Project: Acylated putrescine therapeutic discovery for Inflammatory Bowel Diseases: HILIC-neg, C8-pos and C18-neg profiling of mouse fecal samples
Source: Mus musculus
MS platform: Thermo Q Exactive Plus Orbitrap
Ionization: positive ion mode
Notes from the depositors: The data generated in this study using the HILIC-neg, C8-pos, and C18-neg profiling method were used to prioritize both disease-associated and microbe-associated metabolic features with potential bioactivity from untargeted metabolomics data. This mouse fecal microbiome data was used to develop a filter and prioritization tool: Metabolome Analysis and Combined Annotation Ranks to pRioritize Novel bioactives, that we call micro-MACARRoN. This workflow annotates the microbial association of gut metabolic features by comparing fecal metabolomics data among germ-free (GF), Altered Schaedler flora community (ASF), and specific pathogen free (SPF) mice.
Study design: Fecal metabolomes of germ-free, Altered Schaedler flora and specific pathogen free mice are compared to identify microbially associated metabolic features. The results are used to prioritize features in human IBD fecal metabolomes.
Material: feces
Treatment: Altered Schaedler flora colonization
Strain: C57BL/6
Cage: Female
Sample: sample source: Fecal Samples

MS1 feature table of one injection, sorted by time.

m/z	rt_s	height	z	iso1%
848.539	510	6.1e5	1	52
610.709	510	5.3e5	2	43
515.413	510	4.4e5	1	32
807.933	510	4.1e5	-	-
669.496	510	3.1e5	-	-
395.367	510	2.5e5	-	-
574.687	510	2.5e5	-	-
854.575	510	2.5e5	1	53
886.315	510	2.2e5	3	88
512.504	510	1.8e5	-	-
865.529	510	4.4e5	1	47
669.246	510	4.4e5	-	-
621.464	510	4.3e5	-	-
808.602	510	3.8e5	-	-
666.640	510	2.5e5	1	56
696.650	511	3.6e5	1	53
760.486	511	3.6e5	1	48
796.526	511	2.1e5	1	46
761.579	511	7.7e5	1	17
808.267	511	5.3e5	-	-
658.490	511	4.5e5	-	-
719.532	511	2.4e5	-	-
808.935	511	2.3e5	-	-
398.762	511	2.1e5	2	51
822.457	511	1.8e5	-	-
540.536	511	6.8e5	1	38
804.551	512	8.7e5	1	49
610.458	512	4.4e5	2	120
857.299	512	2.7e5	-	-
794.260	512	2.1e5	-	-
669.747	512	2.0e5	-	-
740.520	512	1.9e5	1	55
648.497	512	3.8e5	1	43
657.988	512	3.0e5	1	45
586.519	512	1.9e5	-	-
857.634	512	1.9e5	-	-
793.592	512	5.2e5	3	87
577.519	512	3.5e5	-	-
658.741	513	2.5e5	-	-
647.734	513	2.4e5	-	-
733.576	513	1.8e5	-	-
728.619	513	3.7e5	1	54
599.449	513	3.3e5	2	119
538.520	513	7.8e5	1	38
497.457	513	2.8e5	-	-
856.631	513	2.6e5	-	-
586.439	513	6.1e5	1	46
599.702	513	5.7e5	2	42
560.502	513	3.4e5	1	46
514.483	513	2.3e5	-	-
587.465	514	4.8e5	1	37
658.239	514	4.3e5	-	-
615.498	514	4.0e5	-	-
582.510	514	3.3e5	1	41
841.955	514	2.6e5	1	68
594.509	514	2.4e5	1	46
647.483	514	4.4e5	-	-
793.257	514	4.2e5	-	-
856.965	514	3.1e5	-	-
599.466	514	2.1e5	-	-
766.560	514	2.4e5	1	47
778.582	514	8.0e5	-	-
589.197	514	2.6e5	-	-
584.562	514	2.1e5	1	40
694.762	515	2.4e5	2	54
709.523	515	2.3e5	1	30
606.543	515	2.2e5	-	-
695.013	515	2.1e5	-	-
601.496	515	2.6e5	-	-
704.522	515	2.1e5	-	-
777.549	515	2.1e5	1	35
778.916	515	1.0e6	3	72
746.570	515	8.7e5	1	49
647.232	515	5.4e5	-	-
519.439	515	1.9e5	-	-
842.290	516	3.5e5	-	-
683.505	516	2.0e5	-	-
646.982	516	3.3e5	-	-
588.445	516	7.4e5	2	71
537.536	516	6.0e5	1	34
635.975	516	4.2e5	2	93
568.566	516	2.4e5	1	33
941.618	516	2.0e5	-	-
636.226	516	5.1e5	2	52
683.756	516	3.8e5	2	50
842.624	516	3.0e5	-	-
588.696	517	7.5e5	-	-
625.219	517	4.5e5	2	51
684.007	517	2.3e5	-	-
672.499	517	2.1e5	-	-
594.453	517	1.8e5	1	52
624.969	517	3.6e5	2	100
827.280	517	2.4e5	3	161
673.000	518	2.6e5	-	-
812.605	518	2.4e5	1	64
662.245	518	1.9e5	-	-
279.232	518	2.8e5	1	21
625.424	519	2.1e5	1	38
409.383	519	4.0e5	1	34
874.555	519	2.8e5	1	59
561.488	519	5.0e5	1	40
578.515	519	4.0e5	1	46
672.750	519	3.7e5	-	-
891.546	519	1.9e5	1	44
812.939	520	4.4e5	3	80
613.962	520	3.3e5	1	34
614.213	520	5.5e5	-	-
742.539	520	5.0e5	1	43
661.492	520	2.9e5	2	112
718.575	520	2.8e5	1	39
890.988	520	2.1e5	-	-
808.585	520	1.0e6	1	51
798.933	520	3.0e5	-	-
651.238	520	2.0e5	-	-
876.646	520	1.9e5	-	-
614.464	520	3.8e5	-	-
603.535	520	2.0e5	-	-
603.458	521	6.0e5	-	-
756.552	521	5.3e5	1	45
661.743	521	3.5e5	-	-
692.523	521	8.3e5	1	47
876.313	521	2.6e5	-	-
880.591	521	2.3e5	-	-
766.538	521	2.0e5	-	-
790.641	521	7.7e5	1	51
798.598	521	5.5e5	-	-
797.929	521	5.3e5	-	-
650.737	521	4.4e5	-	-
709.273	521	1.8e5	2	50
812.625	521	8.0e5	1	56
614.715	521	2.8e5	-	-
861.303	521	2.1e5	3	116
798.264	522	8.5e5	-	-
603.708	522	3.0e5	-	-
602.956	522	4.6e5	-	-
650.987	522	3.5e5	-	-
904.592	522	2.9e5	-	-
603.207	523	6.5e5	-	-
523.472	523	2.2e5	1	34
599.408	523	7.1e5	1	42
639.730	523	4.5e5	2	48
698.267	523	2.4e5	-	-
905.595	523	1.9e5	-	-
650.486	523	2.9e5	-	-
861.972	523	1.9e5	-	-
687.260	524	2.9e5	2	51
803.565	524	2.4e5	1	52
847.296	524	2.0e5	-	-
628.473	524	3.1e5	-	-
564.536	524	2.8e5	-	-
558.510	524	2.5e5	-	-
687.511	524	2.1e5	2	47
627.535	524	2.1e5	-	-
591.441	524	2.0e5	1	34
772.586	525	8.9e5	1	51
563.465	525	5.3e5	1	35
629.454	525	4.5e5	1	53
639.981	525	3.6e5	-	-
622.541	525	3.3e5	1	49
832.621	525	2.4e5	-	-
831.952	525	2.3e5	-	-
676.254	525	2.7e5	-	-
846.627	525	1.8e5	3	173
748.528	525	2.6e5	1	52
687.009	525	1.8e5	-	-
583.452	525	9.8e5	1	43
637.459	525	2.5e5	1	44
832.287	526	3.5e5	-	-
792.597	526	2.8e5	-	-
676.003	526	2.2e5	2	120
796.586	526	2.9e5	1	60
662.514	526	2.0e5	1	47
511.473	527	3.8e5	-	-
628.724	527	3.8e5	2	60
533.455	527	3.3e5	1	37
628.974	527	2.8e5	-	-
817.945	527	3.7e5	-	-
528.499	527	3.3e5	1	38
601.479	527	5.3e5	1	42
617.717	528	5.7e5	-	-
818.279	528	2.5e5	-	-
596.525	528	3.6e5	-	-
665.246	528	3.2e5	-	-
664.996	528	2.4e5	1	31
654.490	528	2.2e5	-	-
718.538	529	1.1e6	-	-
742.575	529	8.1e5	1	45
700.528	529	6.9e5	1	48
817.277	529	4.2e5	-	-
850.555	529	3.8e5	1	51
867.545	529	2.5e5	1	48
880.985	529	1.8e5	-	-
665.533	529	1.0e6	1	47
665.498	529	2.5e5	-	-
618.218	529	2.4e5	-	-
654.741	529	2.2e5	-	-
788.556	529	1.9e5	1	55
817.611	529	6.1e5	-	-
719.541	529	5.6e5	-	-
744.590	529	4.2e5	1	48
617.967	530	3.9e5	-	-
693.564	530	2.2e5	-	-
665.749	530	1.8e5	-	-
690.512	530	1.9e5	-	-
654.240	531	4.0e5	-	-
653.990	531	2.3e5	1	50
769.454	531	2.1e5	-	-
866.644	531	1.8e5	-	-
650.563	531	1.1e6	-	-
660.578	531	3.0e5	1	50
702.023	531	2.7e5	-	-
851.969	531	2.3e5	-	-
692.405	531	5.3e5	2	96
617.467	531	4.6e5	-	-
643.232	531	3.8e5	2	44
678.545	531	3.7e5	1	37
779.563	531	3.0e5	1	67
716.618	531	2.2e5	1	44
906.606	531	1.9e5	-	-
675.567	531	1.1e6	1	54
683.503	531	3.4e5	1	44
566.553	531	2.6e5	1	33
774.608	531	2.0e5	1	52
658.474	531	1.9e5	-	-
701.770	531	1.9e5	-	-
599.503	532	1.1e6	1	49
701.465	532	3.2e5	-	-
690.764	532	2.5e5	2	63
651.567	532	2.0e5	-	-
712.775	532	1.9e5	-	-
707.483	532	1.9e5	1	52
635.489	532	1.8e5	-	-
632.228	532	5.9e5	-	-
366.140	532	4.3e5	-	-
866.309	532	2.5e5	-	-
701.520	532	2.2e5	-	-
851.299	532	1.9e5	-	-
680.007	532	2.8e5	-	-
692.561	532	2.6e5	-	-
537.489	532	2.1e5	1	25
690.605	532	2.0e5	-	-
657.472	532	5.0e5	-	-
691.015	532	1.9e5	2	47
679.505	532	1.9e5	-	-
631.976	533	4.0e5	-	-
837.293	533	3.6e5	-	-
851.634	533	2.2e5	-	-
642.982	533	3.3e5	2	90
423.399	533	2.7e5	1	32
837.626	533	2.1e5	-	-
772.629	533	3.6e5	1	45
584.525	533	3.0e5	1	47
864.655	534	6.2e5	1	54
794.612	534	5.0e5	1	53
842.673	534	4.3e5	1	50
748.585	534	3.0e5	1	55
668.499	534	2.3e5	-	-
680.259	534	2.0e5	-	-
578.433	534	1.8e5	-	-
705.413	534	4.8e5	2	68
798.602	534	3.7e5	1	52
632.729	534	2.6e5	-	-
589.480	534	3.7e5	1	38
836.624	534	2.8e5	3	129
826.639	535	2.1e5	-	-
679.757	535	2.7e5	-	-
669.002	535	2.3e5	-	-
385.383	535	2.7e5	-	-
814.506	535	2.6e5	-	-
716.530	535	1.9e5	-	-
613.423	536	5.9e5	1	42
834.601	536	3.4e5	1	47
668.751	536	2.5e5	-	-
577.481	536	3.6e5	1	38
750.543	536	7.6e5	1	45
381.298	536	5.3e5	-	-
398.386	536	5.0e5	1	17
792.590	536	3.6e5	1	55
627.497	536	3.3e5	1	40
610.484	536	2.5e5	1	41
622.541	536	1.8e5	1	44
617.397	536	1.8e5	-	-
541.539	537	2.5e5	-	-
252.046	537	1.8e5	-	-
573.407	537	1.8e5	-	-
523.509	537	3.8e5	1	39
278.246	537	2.9e5	-	-
657.995	537	2.5e5	-	-
361.327	537	6.1e5	-	-
545.491	537	2.0e5	1	41
540.536	537	6.5e5	-	-
353.266	537	5.7e5	-	-
876.571	537	3.0e5	1	57
652.661	537	2.8e5	1	50
449.154	538	4.8e5	-	-
769.594	538	3.4e5	-	-
705.275	538	2.6e5	-	-
563.504	538	2.3e5	1	44
726.544	538	4.2e5	1	48
657.744	538	2.8e5	-	-
376.297	538	2.0e5	-	-
369.352	538	1.8e5	-	-
718.574	538	3.5e5	1	42
720.591	539	4.8e5	1	48
306.277	539	4.7e5	1	19
646.738	539	3.7e5	-	-
770.605	539	3.1e5	1	52
694.269	539	2.1e5	-	-
855.971	539	1.9e5	-	-
676.528	539	3.2e5	-	-
768.554	539	7.4e5	1	47
832.583	539	3.0e5	1	50
646.488	540	3.1e5	-	-
856.305	540	2.6e5	3	84
576.507	540	6.9e5	1	23
647.239	540	2.0e5	-	-
683.262	540	1.9e5	2	71
737.554	541	4.8e5	1	47
732.599	541	2.3e5	1	47
337.274	541	9.8e5	1	26
651.568	541	4.8e5	1	49
774.601	542	7.7e5	1	45
593.515	542	3.5e5	1	46
677.468	542	1.9e5	1	41
683.011	542	1.8e5	-	-
633.474	542	3.3e5	-	-
646.989	542	3.2e5	-	-
659.503	542	2.1e5	1	44
566.551	542	1.8e5	-	-
983.876	543	7.8e5	1	66
366.140	543	3.1e5	-	-
550.218	543	1.8e5	1	38
699.413	543	4.1e5	2	87
672.254	544	2.2e5	2	64
565.567	544	1.0e6	1	39
660.998	544	2.6e5	2	87
790.559	545	2.9e5	1	55
592.449	545	3.0e5	-	-
631.413	545	2.3e5	1	35
828.521	546	5.7e5	1	53
399.399	546	5.2e5	-	-
746.606	546	1.0e6	1	47
744.590	546	1.0e6	1	51
603.496	546	1.9e5	-	-
475.415	547	9.9e5	-	-
569.433	547	5.0e5	1	36
531.477	547	2.5e5	1	43
724.525	547	2.2e5	1	51
400.402	547	1.8e5	-	-
419.352	547	4.0e5	1	30
661.248	547	2.7e5	-	-
758.614	547	8.5e5	1	56
770.569	547	5.8e5	1	54
589.531	547	2.9e5	1	37
752.561	547	2.4e5	1	62
624.500	547	2.4e5	-	-
476.418	547	3.9e5	1	24
656.618	547	3.1e5	1	49
578.531	548	2.2e5	-	-
678.582	548	2.2e5	-	-
685.517	548	2.1e5	1	63
339.289	549	9.6e5	1	22
619.530	549	9.5e5	1	42
677.583	549	3.0e5	-	-
337.273	549	8.4e5	1	22
703.482	549	2.2e5	1	56
607.389	549	3.2e5	-	-
674.941	549	2.3e5	2	74
676.008	550	3.4e5	-	-
327.078	550	2.5e5	1	30
675.759	550	2.1e5	2	75
747.406	550	2.0e5	-	-
701.409	550	9.7e5	1	49
736.543	550	4.9e5	1	61
1000.788	550	4.8e5	1	72
674.439	550	4.4e5	-	-
762.559	550	3.5e5	-	-
708.510	550	3.6e5	1	44
1022.770	550	1.9e5	1	69
800.617	551	2.1e5	1	64
655.566	551	2.0e5	1	49
682.634	551	2.5e5	1	48
600.556	551	5.4e5	1	49
735.590	551	1.8e5	-	-
898.518	551	3.2e5	1	61
741.956	552	1.9e5	2	68
804.579	552	1.9e5	1	48
607.470	552	3.5e5	1	43
949.872	553	3.7e5	1	30
728.559	554	6.6e5	1	48
950.207	554	2.7e5	-	-
770.606	554	2.1e5	1	50
950.540	554	1.8e5	-	-
674.515	554	2.9e5	1	59
803.681	554	1.9e5	1	36
824.659	555	8.3e5	1	54
802.677	555	3.5e5	-	-
629.512	555	4.7e5	1	43
624.557	555	3.0e5	1	42
688.609	555	3.0e5	1	54
